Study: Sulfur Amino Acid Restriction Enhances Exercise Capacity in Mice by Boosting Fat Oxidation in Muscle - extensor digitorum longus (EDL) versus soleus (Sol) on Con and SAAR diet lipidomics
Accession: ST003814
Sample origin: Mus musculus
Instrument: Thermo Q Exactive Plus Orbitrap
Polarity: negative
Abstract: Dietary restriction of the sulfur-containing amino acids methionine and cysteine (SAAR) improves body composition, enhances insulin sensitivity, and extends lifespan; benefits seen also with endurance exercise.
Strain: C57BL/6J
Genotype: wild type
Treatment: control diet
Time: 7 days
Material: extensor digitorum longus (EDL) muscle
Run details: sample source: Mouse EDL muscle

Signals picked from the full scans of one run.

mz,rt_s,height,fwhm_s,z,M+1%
991.552,771,2.3e5,11,1,54
660.461,771,1.5e5,13,1,42
732.295,771,1.2e5,10,-,-
254.249,771,1.0e5,8,-,-
595.495,771,7.9e4,14,-,-
254.221,771,7.0e4,32,-,-
758.477,772,3.5e5,13,1,52
965.760,772,1.9e5,25,1,73
997.764,772,1.1e5,22,-,-
819.650,772,8.9e4,18,-,-
425.400,772,7.1e4,28,-,-
488.331,772,6.7e4,63,-,-
311.150,772,6.6e4,55,-,-
523.473,772,6.5e4,18,-,-
967.553,774,4.6e5,10,1,64
765.610,774,3.8e5,36,-,-
379.358,774,2.1e5,11,-,-
857.594,774,1.6e5,21,1,39
714.507,774,1.5e5,15,-,-
894.502,774,1.4e5,13,1,57
766.499,774,1.2e5,15,1,36
804.517,774,1.1e5,11,-,-
471.442,774,1.0e5,21,-,-
686.569,774,1.0e5,24,1,52
309.102,774,9.6e4,25,-,-
486.359,774,9.6e4,7,-,-
683.594,774,9.1e4,17,-,-
952.549,774,9.0e4,15,-,-
439.416,774,8.5e4,35,-,-
227.165,774,7.9e4,33,-,-
834.602,774,7.3e4,7,-,-
787.839,774,7.2e4,11,-,-
566.523,774,6.7e4,8,-,-
815.605,774,6.6e4,20,-,-
229.970,774,6.3e4,22,-,-
870.548,775,4.7e5,18,1,53
822.530,775,3.4e5,11,1,52
837.321,775,1.5e5,13,-,-
831.558,775,1.4e5,24,-,-
765.504,775,1.2e5,18,-,-
257.240,775,1.1e5,62,-,-
924.550,775,1.0e5,13,1,63
634.295,775,9.3e4,7,-,-
763.272,775,8.8e4,24,-,-
738.509,775,8.5e4,8,-,-
943.508,775,8.2e4,10,-,-
617.552,775,8.1e4,7,-,-
647.598,775,7.1e4,18,-,-
243.160,775,6.7e4,35,-,-
664.293,776,9.9e4,8,-,-
710.478,776,7.6e4,14,-,-
621.547,776,7.1e4,25,-,-
281.176,776,7.0e4,60,-,-
503.063,776,6.9e4,7,-,-
315.145,776,6.7e4,29,-,-
789.254,776,6.6e4,14,-,-
894.548,778,3.1e5,11,1,44
652.288,778,1.6e5,8,-,-
658.277,778,1.5e5,10,-,-
779.295,778,1.2e5,14,-,-
565.520,778,1.2e5,18,-,-
884.544,778,6.6e4,11,-,-
811.588,778,6.5e4,34,-,-
550.333,779,2.4e5,10,1,48
648.249,779,9.4e4,8,-,-
753.451,779,7.6e4,6,-,-
976.551,779,7.3e4,7,-,-
808.574,779,6.4e4,6,-,-
764.500,781,2.9e5,17,-,-
778.595,781,2.3e5,54,-,-
411.348,781,1.9e5,24,1,33
627.500,781,1.8e5,10,1,51
938.512,781,1.3e5,7,-,-
953.556,781,7.2e4,14,-,-
675.269,781,6.4e4,8,-,-
790.497,781,6.3e4,7,-,-
856.511,782,5.8e5,10,1,51
874.560,782,2.5e5,10,1,45
737.284,782,1.6e5,6,-,-
844.550,782,1.4e5,10,1,63
651.594,782,1.2e5,11,1,46
892.489,782,8.2e4,8,-,-
311.223,782,6.8e4,52,-,-
810.530,783,3.9e5,13,1,49
535.509,783,3.3e5,13,1,28
608.570,783,8.4e4,10,-,-
684.462,783,6.5e4,6,-,-
430.332,785,3.8e5,10,-,-
431.336,785,2.2e5,11,-,-
920.518,785,1.6e5,11,1,46
766.615,785,1.1e5,27,-,-
956.849,785,8.8e4,49,-,-
328.286,785,8.1e4,6,-,-
673.583,785,7.7e4,7,-,-
381.337,785,7.3e4,17,-,-
497.167,785,7.1e4,69,-,-
745.609,786,5.3e5,21,-,-
461.364,786,2.8e5,11,1,28
510.395,786,2.6e5,8,1,45
821.533,786,2.5e5,10,-,-
919.881,786,2.4e5,6,-,-
537.380,786,2.0e5,19,1,39
605.551,786,1.8e5,24,-,-
623.562,786,1.5e5,15,-,-
685.396,786,1.4e5,14,1,51
739.407,786,1.2e5,10,-,-
975.817,786,1.2e5,7,1,97
989.832,786,1.0e5,10,-,-
740.589,786,9.5e4,21,-,-
961.801,786,9.0e4,6,-,-
633.583,786,8.0e4,11,-,-
299.186,786,8.0e4,20,-,-
552.544,786,7.8e4,10,-,-
282.280,786,7.7e4,11,-,-
347.153,786,6.7e4,11,-,-
736.220,786,6.5e4,24,-,-
848.545,788,6.0e5,19,1,47
687.542,788,5.2e5,11,1,31
865.533,788,3.2e5,12,1,42
803.654,788,3.0e5,10,1,47
737.539,788,2.8e5,10,1,44
932.600,788,2.7e5,11,1,64
521.384,788,2.6e5,10,-,-
663.638,788,2.2e5,8,1,52
947.911,788,2.0e5,7,1,61
607.567,788,1.9e5,11,-,-
790.631,788,1.9e5,39,-,-
487.261,788,1.8e5,6,-,-
789.633,788,1.8e5,10,-,-
637.578,788,1.6e5,32,1,50
753.674,788,1.5e5,11,-,-
732.295,788,1.5e5,8,-,-
424.062,788,1.4e5,8,-,-
354.346,788,1.3e5,24,-,-
929.795,788,1.1e5,7,-,-
760.296,788,9.0e4,25,-,-
816.481,788,7.1e4,8,-,-
767.686,788,7.0e4,14,-,-
686.478,789,3.5e5,11,1,41
752.579,789,1.6e5,25,-,-
824.546,789,1.5e5,24,-,-
663.593,789,1.5e5,18,-,-
780.596,789,1.4e5,17,-,-
437.400,789,1.3e5,21,-,-
767.649,789,1.1e5,10,-,-
612.272,789,9.2e4,7,-,-
829.668,789,8.8e4,11,-,-
593.515,789,8.3e4,12,-,-
787.620,790,3.7e5,14,1,60
787.657,790,3.1e5,35,-,-
519.478,790,2.2e5,11,-,-
551.540,790,1.8e5,13,-,-
740.523,790,1.5e5,10,-,-
621.583,790,1.4e5,10,1,57
588.478,790,1.3e5,8,-,-
520.481,790,1.2e5,6,-,-
826.539,790,1.1e5,7,-,-
975.944,792,5.6e5,8,1,71
655.421,792,5.2e5,8,1,44
773.640,792,4.1e5,15,-,-
353.343,792,3.8e5,57,-,-
949.765,792,3.3e5,17,1,71
639.443,792,3.2e5,11,1,57
924.572,792,2.5e5,8,1,66
771.626,792,2.5e5,11,-,-
991.937,792,2.0e5,8,1,69
993.788,792,1.1e5,7,-,-
312.478,792,1.1e5,6,-,-
816.654,792,1.0e5,14,-,-
808.550,792,9.7e4,8,-,-
617.552,792,9.6e4,10,-,-
623.598,793,5.6e5,8,1,47
967.880,793,5.4e5,10,1,63
825.631,793,4.9e5,19,1,29
742.981,793,4.8e5,8,-,-
920.561,793,4.2e5,22,1,53
750.306,793,3.4e5,8,1,36
981.768,793,3.2e5,15,1,57
807.630,793,2.7e5,12,1,51
801.637,793,2.2e5,14,-,-
710.478,793,1.9e5,8,-,-
866.495,793,1.8e5,11,1,44
977.795,793,1.7e5,11,1,55
654.303,793,1.6e5,8,-,-
818.608,793,1.6e5,14,1,46
801.549,793,1.3e5,11,-,-
284.260,793,1.3e5,7,-,-
540.275,793,1.2e5,8,-,-
822.645,793,1.2e5,11,-,-
407.283,793,1.1e5,7,-,-
855.683,793,1.1e5,11,-,-
898.569,793,1.0e5,18,-,-
595.567,793,1.0e5,6,-,-
857.661,793,9.8e4,8,-,-
801.672,793,9.6e4,14,-,-
837.784,793,9.1e4,10,-,-
939.849,795,4.3e5,15,1,65
857.558,795,2.9e5,8,1,60
841.601,795,2.1e5,10,1,80
797.537,795,2.1e5,14,1,60
549.416,795,1.9e5,11,1,41
821.644,795,1.3e5,18,-,-
849.678,795,1.2e5,21,-,-
567.535,795,1.1e5,8,-,-
439.358,795,8.7e4,7,-,-
311.467,796,3.9e5,8,1,20
479.374,796,3.3e5,10,1,38
750.529,796,3.1e5,11,1,48
772.629,796,1.7e5,12,-,-
763.864,796,1.6e5,8,1,42
747.244,796,1.4e5,13,-,-
813.636,796,1.3e5,15,-,-
865.670,796,1.3e5,17,-,-
813.674,796,8.6e4,7,-,-
250.145,796,8.4e4,101,-,-
817.664,796,8.2e4,28,-,-
690.508,797,3.6e5,10,1,49
765.209,797,1.9e5,10,-,-
800.545,797,1.8e5,24,-,-
367.322,797,1.7e5,8,-,-
928.551,797,1.5e5,8,1,55
822.504,797,1.5e5,7,-,-
720.191,797,1.1e5,14,-,-
772.491,797,1.1e5,13,-,-
223.134,797,8.0e4,80,-,-
896.562,799,5.7e5,19,1,53
519.348,799,3.9e5,13,1,38
790.517,799,3.1e5,17,1,55
978.565,799,9.0e4,10,-,-
435.327,799,6.7e4,39,-,-
493.263,800,3.0e5,11,1,41
670.574,800,2.7e5,10,-,-
547.509,800,1.7e5,21,2,51
609.438,800,9.7e4,11,-,-
325.166,800,7.1e4,10,-,-
643.556,801,2.6e5,13,1,58
932.562,801,2.5e5,10,1,51
968.579,801,2.2e5,14,1,77
818.453,801,1.2e5,7,-,-
298.156,801,9.7e4,29,-,-
679.626,801,9.3e4,14,-,-
241.181,801,8.7e4,12,-,-
279.161,801,6.9e4,13,-,-
667.600,803,5.3e5,11,1,48
611.412,803,2.1e5,13,1,48
826.517,803,1.2e5,8,-,-
612.521,803,1.2e5,7,-,-
298.943,803,9.2e4,10,-,-
984.879,803,8.1e4,15,-,-
649.579,803,7.9e4,18,-,-
280.236,803,7.1e4,24,-,-
317.160,803,6.5e4,36,-,-
619.568,804,5.3e5,14,1,43
585.502,804,1.2e5,11,-,-
341.197,804,8.2e4,13,-,-
223.028,806,4.2e5,13,-,-
749.533,806,2.4e5,8,-,-
875.565,806,2.4e5,11,-,-
579.394,806,2.2e5,60,-,-
891.549,806,2.2e5,7,1,57
521.494,806,2.1e5,13,-,-
659.550,806,1.4e5,32,-,-
946.533,806,1.3e5,6,-,-
753.577,806,1.1e5,28,-,-
565.521,806,1.1e5,10,-,-
239.060,806,1.1e5,13,-,-
313.078,806,1.1e5,8,-,-
869.601,806,1.0e5,6,-,-
693.604,806,9.5e4,57,-,-
537.488,806,9.3e4,31,-,-
277.144,806,8.1e4,19,-,-
948.584,806,7.2e4,13,-,-
315.181,806,7.0e4,33,-,-
523.331,806,6.8e4,13,-,-
213.077,806,6.7e4,17,-,-
718.613,807,5.9e5,57,-,-
775.618,807,3.1e5,32,1,52
751.577,807,2.9e5,57,-,-
677.610,807,2.3e5,19,1,50
535.437,807,1.7e5,8,-,-
565.556,807,1.6e5,10,1,57
615.442,807,1.3e5,10,-,-
593.516,807,1.0e5,14,-,-
665.609,807,9.0e4,14,-,-
767.687,807,8.0e4,11,-,-
922.577,808,3.8e5,11,1,45
535.509,808,1.7e5,18,-,-
816.529,808,1.7e5,11,1,64
758.951,808,9.4e4,33,-,-
305.179,808,8.0e4,11,-,-
765.609,810,4.3e5,25,-,-
522.358,810,3.5e5,8,1,35
414.374,810,1.9e5,8,-,-
789.635,810,1.6e5,15,-,-
769.646,810,1.4e5,20,-,-
817.632,810,1.4e5,13,1,54
281.176,810,9.1e4,15,-,-
887.748,810,8.7e4,13,-,-
722.649,810,8.6e4,17,-,-
750.621,810,7.4e4,15,-,-
209.155,810,7.1e4,13,-,-
789.846,811,5.5e5,14,-,-
220.147,811,4.5e5,14,-,-
639.442,811,2.7e5,15,1,58
662.328,811,2.0e5,7,-,-
449.254,811,1.6e5,11,-,-
467.303,811,1.4e5,29,-,-
288.995,811,1.1e5,18,-,-
395.243,811,1.1e5,13,-,-
822.532,811,1.1e5,6,-,-
740.588,811,1.0e5,20,-,-
239.129,811,8.7e4,31,-,-
815.603,811,8.5e4,8,-,-
690.962,811,8.1e4,10,-,-
734.939,811,7.9e4,22,-,-
417.212,811,7.6e4,10,-,-
679.589,811,7.3e4,10,-,-
357.192,811,7.2e4,7,-,-
993.788,811,6.3e4,10,-,-
662.477,813,3.1e5,10,1,43
593.551,813,2.8e5,10,-,-
793.626,813,1.9e5,17,1,41
803.615,813,1.7e5,26,1,63
698.308,813,1.6e5,10,-,-
737.676,813,1.6e5,14,1,49
492.324,813,7.6e4,8,-,-
832.650,813,7.4e4,11,-,-
793.534,814,5.9e5,17,1,57
655.421,814,5.0e5,19,1,42
791.257,814,4.4e5,17,-,-
775.550,814,4.3e5,10,-,-
954.566,814,2.6e5,11,1,51
786.302,814,2.0e5,8,-,-
708.623,814,1.1e5,17,-,-
451.416,814,1.1e5,22,-,-
986.778,814,8.7e4,8,-,-
241.144,814,8.6e4,44,-,-
680.979,814,7.8e4,31,-,-
229.969,814,7.5e4,25,-,-
848.515,815,1.9e5,11,1,55
733.566,815,1.4e5,33,-,-
916.511,815,1.0e5,6,1,72
758.579,815,9.0e4,7,-,-
672.589,815,8.1e4,13,-,-
229.108,815,7.8e4,32,-,-
703.299,817,4.3e5,10,1,23
676.280,817,3.4e5,10,-,-
640.304,817,2.0e5,7,-,-
678.279,817,1.5e5,8,-,-
516.288,817,1.3e5,7,-,-
924.573,817,1.1e5,6,-,-
958.578,817,1.0e5,7,-,-
680.317,817,9.9e4,8,-,-
875.537,817,9.8e4,8,-,-
476.275,817,9.8e4,6,-,-
766.614,817,9.2e4,24,-,-
315.145,817,8.0e4,26,-,-
201.113,817,7.2e4,26,-,-
763.265,817,6.8e4,25,-,-
311.223,817,6.3e4,38,-,-
718.482,818,4.8e5,8,1,40
709.432,818,3.8e5,11,1,51
733.602,818,2.4e5,13,1,53
312.291,818,2.4e5,10,-,-
650.618,818,1.1e5,13,-,-
661.506,818,1.0e5,8,-,-
886.503,818,9.9e4,7,-,-
896.543,818,8.1e4,6,-,-
211.134,818,7.7e4,14,-,-
227.092,818,7.5e4,33,-,-
757.647,820,5.2e5,19,1,57
563.541,820,4.2e5,11,1,35
627.442,820,2.3e5,28,1,54
284.260,820,1.8e5,11,-,-
752.579,820,1.7e5,29,-,-
309.101,820,1.2e5,13,-,-
734.569,820,1.0e5,25,-,-
551.338,820,8.5e4,20,-,-
819.648,820,8.4e4,22,-,-
633.583,820,8.3e4,25,-,-
551.504,820,7.9e4,17,-,-
840.620,821,5.9e5,11,1,24
787.211,821,3.3e5,14,-,-
383.353,821,2.3e5,19,-,-
439.379,821,2.3e5,8,-,-
880.605,821,2.1e5,8,-,-
950.516,821,2.1e5,6,1,56
844.468,821,2.0e5,7,1,51
734.311,821,1.9e5,8,-,-
707.620,821,1.8e5,19,-,-
805.611,821,1.4e5,7,-,-
857.594,821,1.4e5,26,-,-
769.501,821,1.2e5,12,-,-
710.011,821,1.1e5,29,-,-
686.568,821,1.1e5,28,-,-
862.594,821,1.1e5,13,-,-
832.557,821,9.4e4,10,-,-
914.540,821,9.0e4,8,-,-
213.186,821,8.4e4,31,-,-
595.541,821,8.1e4,11,-,-
